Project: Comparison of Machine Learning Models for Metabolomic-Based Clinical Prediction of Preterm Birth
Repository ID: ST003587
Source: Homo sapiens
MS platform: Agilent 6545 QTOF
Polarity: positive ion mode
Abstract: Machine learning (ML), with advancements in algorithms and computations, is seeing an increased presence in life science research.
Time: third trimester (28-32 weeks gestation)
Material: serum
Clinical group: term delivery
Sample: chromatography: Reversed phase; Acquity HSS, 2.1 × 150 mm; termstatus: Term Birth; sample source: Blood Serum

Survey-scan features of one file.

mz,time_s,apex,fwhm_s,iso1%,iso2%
249.109,461,5.7e2,5,-,-
548.339,461,1.8e3,6,-,-
90.008,461,5.6e2,24,-,-
206.117,462,2.1e3,3,-,-
181.123,462,1.1e3,4,-,-
447.256,462,5.4e2,17,-,-
228.196,463,3.6e3,8,-,-
203.104,463,2.1e3,4,-,-
343.295,463,1.2e3,3,-,-
519.296,463,8.3e2,3,-,-
285.258,463,2.4e3,4,19,-
268.188,463,1.5e3,7,-,-
185.154,463,5.7e2,4,-,-
288.645,463,5.3e2,5,-,-
179.105,463,5.3e2,6,-,-
541.274,463,5.2e2,3,-,-
231.063,464,2.0e3,4,-,-
163.039,464,9.2e2,3,-,-
425.243,464,5.3e2,12,-,-
297.130,464,5.5e2,7,-,-
162.128,465,7.4e2,3,-,-
289.201,465,5.3e2,4,-,-
297.167,465,8.1e2,6,-,-
180.102,466,5.6e2,4,-,-
213.128,466,1.1e3,3,-,-
223.167,466,6.9e2,5,-,-
329.194,466,6.2e2,5,-,-
132.004,467,1.3e3,57,-,-
448.298,467,9.4e2,14,-,-
470.286,468,6.6e2,4,-,-
316.188,468,7.9e2,3,-,-
333.166,468,5.5e2,9,-,-
281.172,469,1.7e3,13,18,-
172.169,469,1.7e3,4,-,-
208.066,469,6.4e2,4,-,-
405.188,470,1.4e3,4,-,-
119.068,470,6.0e2,4,-,-
139.581,470,5.1e2,2,-,-
180.136,471,2.2e3,4,-,-
344.279,471,8.4e2,3,-,-
209.115,471,7.1e2,9,-,-
253.178,471,3.6e3,4,15,-
391.208,471,2.2e3,4,23,-
351.215,471,1.0e3,4,-,-
483.255,471,1.4e3,3,23,-
623.391,471,1.0e3,12,-,-
247.167,471,6.8e2,5,-,-
601.867,472,5.2e2,11,-,-
251.125,472,1.5e3,5,-,-
411.198,472,1.4e3,4,20,-
109.101,472,1.3e3,4,-,-
557.841,472,8.6e2,10,-,-
431.261,473,1.7e3,6,22,-
579.854,473,7.4e2,8,-,-
601.365,473,1.0e3,9,-,-
337.162,473,9.3e2,4,-,-
262.178,473,6.5e2,3,-,-
557.339,473,1.4e3,11,19,-
491.315,474,3.3e3,10,18,-
579.364,474,1.7e3,10,26,-
279.192,474,1.0e3,10,-,-
535.828,474,9.3e2,11,-,-
101.949,474,8.5e2,54,-,-
535.339,474,2.6e3,10,23,-
96.961,474,7.4e2,85,-,-
223.063,474,5.2e2,3,-,-
513.313,474,1.9e3,10,56,-
486.362,474,5.3e2,11,-,-
322.200,474,5.2e2,3,-,-
503.318,475,2.3e3,6,-,-
359.239,475,1.5e3,11,-,-
295.151,475,1.5e3,5,-,-
413.136,475,1.3e3,9,35,-
491.801,475,9.6e2,10,-,-
510.835,475,6.3e2,11,-,-
239.162,476,1.9e3,5,18,-
469.287,476,2.0e3,10,-,-
315.213,476,1.5e3,5,-,-
442.336,476,6.4e2,10,-,-
180.012,477,5.4e2,4,-,-
178.014,477,3.9e3,4,20,-
238.021,477,2.4e3,3,28,-
150.016,477,1.7e3,4,-,-
302.999,477,1.4e3,3,-,-
180.963,477,1.2e3,4,-,-
347.040,477,9.3e2,2,-,-
175.025,477,8.8e2,4,-,-
162.039,477,7.9e2,4,-,-
236.074,477,7.0e2,5,-,-
157.501,477,6.9e2,4,-,-
633.254,477,6.3e2,3,-,-
266.521,477,5.3e2,4,-,-
258.534,477,2.5e3,3,34,-
219.048,477,2.3e3,4,-,-
179.014,477,1.6e3,4,26,-
158.519,477,1.2e3,4,-,-
339.177,477,1.0e3,4,-,-
129.001,477,8.4e2,4,-,-
459.068,477,7.7e2,3,-,-
171.027,477,5.8e2,4,-,-
321.166,478,9.8e2,5,-,-
404.269,478,7.5e2,12,-,-
150.513,478,6.5e2,4,-,-
466.809,478,6.4e2,9,-,-
447.776,478,9.7e2,12,-,-
292.188,478,6.3e2,4,-,-
303.156,478,1.5e3,4,-,-
469.788,478,9.0e2,11,-,-
488.822,478,6.2e2,10,-,-
385.221,479,2.3e3,4,22,-
225.196,479,1.9e3,4,-,-
444.797,479,5.3e2,10,-,-
367.211,479,1.5e3,5,22,-
379.208,479,8.4e2,4,-,-
247.177,479,6.1e2,4,-,-
425.261,479,1.5e3,11,42,-
172.169,480,3.6e3,4,11,-
178.123,480,6.3e2,4,-,-
255.159,480,6.3e2,4,-,-
223.167,480,5.1e2,5,-,-
273.146,481,1.8e3,6,-,-
335.182,481,1.1e3,9,-,-
251.162,482,1.0e3,5,-,-
281.135,482,7.7e2,4,-,-
385.138,483,1.3e3,4,-,-
81.521,483,8.3e2,45,-,-
225.148,483,7.7e2,4,-,-
247.131,483,1.5e3,5,-,-
403.750,483,5.6e2,11,-,-
249.146,484,3.3e3,10,-,-
223.130,484,1.7e3,4,-,-
381.234,484,7.0e2,9,-,-
297.167,484,1.3e3,4,-,-
695.453,484,5.2e2,12,-,-
125.986,484,2.7e3,133,-,-
275.161,485,1.4e3,8,-,-
209.154,485,8.9e2,4,-,-
147.031,485,6.8e2,124,-,-
261.109,485,8.4e2,4,-,-
358.294,486,1.2e3,3,-,-
160.957,486,7.0e2,71,-,-
461.271,486,5.3e2,10,-,-
307.187,486,1.4e3,4,-,-
178.123,487,1.6e3,4,-,-
212.089,487,1.5e3,3,-,-
417.245,487,6.6e2,8,-,-
367.211,487,1.5e3,3,-,-
402.247,487,7.8e2,4,-,-
232.601,487,5.6e2,4,-,-
385.221,487,1.9e3,4,22,-
425.214,488,2.1e3,5,21,-
271.130,488,1.0e3,5,-,-
265.104,488,9.8e2,5,-,-
265.142,490,1.3e3,12,-,-
305.172,490,1.0e3,6,-,-
337.161,491,1.2e3,6,-,-
61.007,491,7.2e2,25,-,-
325.161,491,1.5e3,12,24,-
240.068,491,7.1e2,4,-,-
307.151,491,1.1e3,11,-,-
183.069,491,8.0e2,4,-,-
233.113,491,5.3e2,4,-,-
450.320,492,2.7e3,3,25,-
432.310,492,2.2e3,3,26,-
285.066,492,1.9e3,4,-,-
383.174,492,1.4e3,3,-,-
230.113,492,9.6e2,4,-,-
305.208,492,9.3e2,5,-,-
494.284,492,7.6e2,3,-,-
488.267,492,5.5e2,3,-,-
245.140,492,5.3e2,4,-,-
281.096,492,5.2e2,4,-,-
414.299,492,2.2e3,3,30,-
257.071,492,1.1e3,4,-,-
244.638,492,8.9e2,4,-,-
140.068,492,6.8e2,11,-,-
129.562,492,6.2e2,4,-,-
297.167,492,2.0e3,4,14,-
179.143,492,1.9e3,4,-,-
224.096,492,1.0e3,4,-,-
630.386,492,7.4e2,10,66,-
223.167,492,7.0e2,12,-,-
373.218,492,6.5e2,4,-,-
302.305,493,1.7e3,5,22,-
265.177,493,1.6e3,5,-,-
353.156,493,7.2e2,4,-,-
219.136,493,2.7e3,5,-,-
606.382,493,1.7e3,6,-,-
607.396,493,7.3e2,7,-,-
586.360,494,1.1e3,11,-,-
558.420,494,7.3e2,8,-,-
183.175,494,6.3e2,10,-,-
608.374,494,9.4e2,11,59,-
264.097,494,8.0e2,3,-,-
309.130,495,2.3e3,4,16,-
253.141,495,6.9e2,7,-,-
176.143,495,2.0e3,3,-,-
564.849,495,7.6e2,9,-,-
323.145,495,7.8e2,8,-,-
387.179,496,1.3e3,3,-,-
425.135,496,8.5e2,3,-,-
404.206,496,8.4e2,4,-,-
343.208,496,1.3e3,6,-,-
542.836,496,7.5e2,12,48,-
349.161,496,6.9e2,9,-,-
396.240,497,5.8e2,12,-,-
295.151,497,1.4e3,9,-,-
291.206,497,9.4e2,3,-,-
586.862,497,7.3e2,10,-,-
561.869,497,5.4e2,9,-,-
542.334,497,1.5e3,10,24,-
262.178,497,1.1e3,4,-,-
269.208,497,8.3e2,4,-,-
259.130,498,3.3e3,8,15,-
285.206,498,1.5e3,3,-,-
564.347,498,1.2e3,11,-,-
520.823,498,8.3e2,11,-,-
374.227,498,6.7e2,9,-,-
303.215,498,9.2e2,3,-,-
418.252,498,5.8e2,16,-,-
128.951,499,1.5e3,118,-,-
520.321,499,1.6e3,10,-,-
253.178,500,1.4e3,6,-,-
198.185,500,1.2e3,4,-,-
498.809,500,7.3e2,11,-,-
126.075,500,5.9e2,2,-,-
517.843,500,5.2e2,13,-,-
280.190,501,6.9e2,6,-,-
313.234,501,6.3e2,3,-,-
495.830,501,6.2e2,10,-,-
498.308,502,1.5e3,11,-,-
235.130,502,6.5e2,5,-,-
237.148,502,5.6e2,10,-,-
279.192,502,1.9e3,9,-,-
453.178,502,1.3e3,4,-,-
681.436,502,9.2e2,13,37,-
255.157,503,1.1e3,4,-,-
232.590,503,1.1e3,3,29,-
476.185,503,1.0e3,4,-,-
459.195,503,8.0e2,3,-,-
233.590,503,7.9e2,3,-,-
203.107,503,6.7e2,3,-,-
224.604,503,2.5e3,3,24,-
221.117,503,1.9e3,3,-,-
388.200,503,1.4e3,3,48,-
476.295,503,1.3e3,13,48,-
175.112,503,1.2e3,3,-,-
281.172,503,1.2e3,7,-,-
208.099,503,6.7e2,5,-,-
449.167,503,5.5e2,3,-,-
262.144,503,1.8e3,4,-,-
265.150,503,1.1e3,5,28,-
333.167,503,7.6e2,4,-,-
161.096,503,6.6e2,3,-,-
123.080,503,5.9e2,6,-,-
593.386,504,2.4e3,11,25,-
178.580,504,1.3e3,4,22,-
374.163,504,9.9e2,5,-,-
428.747,504,9.1e2,3,58,-
342.176,504,7.9e2,3,-,-
840.521,504,7.3e2,3,49,-
339.154,504,1.9e3,4,-,-
637.410,504,1.5e3,15,-,-
199.094,504,8.0e2,6,-,-
463.231,504,6.0e2,4,-,-
432.310,504,3.9e3,3,21,-
367.172,504,2.7e3,4,18,-
315.135,504,2.6e3,3,34,-
244.638,504,1.2e3,4,-,-
494.284,504,8.0e2,4,-,-
278.116,504,7.0e2,3,-,-
324.039,504,6.9e2,4,-,-
531.219,505,1.8e3,3,23,-
269.147,505,1.2e3,3,-,-
340.023,505,8.6e2,4,-,-
355.682,505,8.6e2,3,44,-
347.182,505,7.9e2,5,-,-
488.268,505,7.2e2,4,-,-
357.278,505,5.4e2,4,-,-
307.049,505,3.4e3,4,12,-
242.070,505,2.9e3,3,25,-
275.161,505,2.7e3,11,-,-
269.172,505,2.6e3,4,13,-
172.052,505,1.4e3,4,-,-
114.502,505,1.1e3,4,-,-
233.153,505,9.1e2,5,-,-
121.028,505,8.7e2,4,-,-
181.039,505,7.9e2,4,-,-
353.113,505,5.8e2,2,-,-
279.156,505,1.2e3,19,-,-
137.523,505,1.2e3,4,-,-
93.989,505,1.0e3,4,-,-
549.360,506,3.0e3,12,27,-
454.282,506,1.1e3,11,-,-
159.525,506,7.9e2,5,-,-
180.038,506,5.9e2,5,-,-
544.404,506,5.3e2,12,-,-
379.208,506,1.1e3,3,-,-
251.127,507,7.6e2,4,-,-
179.106,507,7.0e2,4,-,-
500.378,507,6.7e2,11,-,-
437.192,508,1.7e3,3,29,-
445.199,508,8.1e2,9,-,-
454.784,508,5.6e2,14,-,-
333.203,509,3.1e3,4,-,-
439.229,509,1.8e3,5,-,-
219.174,509,1.0e3,5,-,-
432.268,509,1.0e3,10,37,-
337.162,510,1.5e3,4,26,-
456.352,510,7.0e2,11,-,-
334.206,510,6.0e2,5,-,-
489.302,511,1.6e3,6,27,-
561.359,511,1.5e3,7,31,-
363.177,511,2.1e3,4,16,-
339.177,512,1.7e3,5,19,-
231.136,512,2.5e3,4,16,-
317.172,512,5.5e2,10,-,-
410.255,512,5.3e2,14,-,-
121.088,513,2.9e3,4,-,-
122.096,513,2.2e3,4,-,-
306.208,513,8.6e2,4,-,-
297.177,513,1.7e3,4,-,-
158.962,514,3.9e3,131,-,-
305.172,514,6.5e2,10,-,-
269.208,514,1.5e3,4,-,-
305.208,514,3.1e3,8,-,-
451.164,514,2.3e3,8,20,-
489.110,515,5.3e2,10,-,-
186.185,515,1.3e3,4,-,-
321.166,515,3.1e3,4,15,-
473.146,515,2.7e3,8,17,-
418.285,515,8.0e2,10,-,-
265.572,515,7.3e2,8,-,-
249.146,516,1.0e3,4,-,-
415.210,516,5.3e2,3,-,-
615.883,516,5.2e2,10,-,-
315.156,516,8.3e2,4,-,-
335.182,516,1.4e3,8,-,-
323.146,517,1.6e3,4,20,-
286.143,517,7.3e2,3,-,-
419.240,517,6.5e2,4,-,-
308.125,517,9.4e2,4,31,-
495.127,517,6.8e2,9,-,-
491.299,517,5.7e2,17,-,-
347.182,517,5.2e2,5,-,-
593.870,518,5.6e2,13,-,-
615.381,518,8.2e2,11,-,-
142.976,518,6.9e2,61,-,-
353.192,518,5.5e2,6,-,-
571.355,519,9.2e2,12,-,-
223.130,519,7.0e2,9,-,-
469.287,519,6.5e2,14,-,-
157.122,519,5.4e2,3,-,-
348.990,519,2.6e3,5,-,-
350.986,519,2.3e3,5,-,-
327.008,519,9.3e2,5,-,-
98.984,519,8.4e2,5,-,-
329.005,519,8.2e2,6,-,-
317.136,519,7.1e2,4,-,-
352.984,519,7.0e2,5,-,-
405.260,519,7.0e2,4,-,-
289.177,520,1.1e3,4,-,-
349.197,520,5.2e2,14,-,-
373.255,521,1.3e3,6,-,-
237.184,521,6.6e2,6,-,-
447.273,521,9.0e2,15,51,-
339.213,521,5.2e2,5,-,-
258.279,521,9.3e2,6,-,-
255.195,521,9.1e2,6,-,-
289.200,521,6.9e2,3,-,-
221.151,522,3.7e3,9,-,-
425.261,522,1.2e3,13,-,-
345.203,522,7.0e2,4,-,-
435.234,522,6.5e2,4,-,-
333.203,522,8.6e2,5,-,-
571.857,522,6.4e2,11,-,-
517.276,523,1.8e3,3,27,-
549.344,523,1.0e3,10,59,-
267.123,523,6.8e2,5,-,-
301.252,523,6.5e2,4,-,-
527.830,523,5.3e2,14,-,-
277.141,523,1.8e3,4,-,-
475.287,523,5.4e2,9,-,-
425.763,523,5.3e2,14,-,-
265.141,524,1.6e3,4,-,-
664.422,524,1.1e3,6,-,-
403.750,524,5.7e2,14,-,-
293.136,524,1.2e3,4,-,-
304.299,524,7.9e2,5,-,-
341.157,524,5.2e2,5,-,-
363.177,524,2.5e3,4,21,-
324.217,524,8.7e2,3,-,-
527.329,525,1.1e3,11,-,-
235.166,525,1.9e3,9,16,-
179.106,525,9.8e2,4,-,-
355.148,525,5.4e2,4,-,-
195.583,525,1.8e3,4,24,-
665.437,525,5.5e2,9,-,-
188.070,525,8.5e2,3,-,-
403.248,526,1.2e3,11,-,-
